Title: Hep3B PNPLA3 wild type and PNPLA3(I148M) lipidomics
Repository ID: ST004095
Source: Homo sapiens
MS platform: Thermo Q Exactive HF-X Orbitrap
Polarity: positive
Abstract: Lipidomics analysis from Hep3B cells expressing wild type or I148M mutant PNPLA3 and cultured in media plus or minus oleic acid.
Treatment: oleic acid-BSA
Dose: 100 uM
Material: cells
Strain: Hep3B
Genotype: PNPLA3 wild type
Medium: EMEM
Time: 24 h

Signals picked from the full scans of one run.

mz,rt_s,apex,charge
945.7508,1097,6.4e5,-
938.7799,1098,1.4e6,1
964.7959,1098,1.3e6,1
940.7954,1098,1.1e6,-
969.7522,1098,7.2e5,1
943.7364,1098,6.9e5,1
888.7639,1099,1.3e6,1
664.6611,1100,1.7e6,-
1464.9901,1100,1.5e6,1
646.6500,1100,1.4e6,1
1397.9478,1100,1.2e6,1
1420.9326,1100,7.3e5,1
313.2734,1100,5.4e5,-
696.6498,1100,2.5e6,1
727.6204,1102,3.8e6,1
423.3828,1102,1.9e6,1
712.6445,1102,1.5e6,1
339.2891,1102,1.2e6,-
688.6319,1102,8.6e5,1
738.6602,1102,5.2e6,1
652.6597,1102,1.3e6,1
743.6165,1103,1.1e6,1
866.7793,1104,5.0e6,1
871.7352,1104,3.1e6,1
369.3513,1104,2.0e6,1
890.7228,1104,2.0e6,1
894.7987,1104,1.8e6,1
575.5030,1104,1.7e6,1
549.4872,1104,1.4e6,1
940.7394,1104,1.2e6,1
934.8034,1104,9.1e5,1
898.7593,1104,8.2e5,-
578.5219,1104,6.7e5,-
887.7091,1104,6.6e5,1
765.6789,1105,4.6e6,1
1423.9624,1105,2.0e6,1
1491.0056,1105,1.5e6,-
1445.9416,1105,1.4e6,1
864.7078,1105,1.0e6,-
883.7760,1105,8.0e5,1
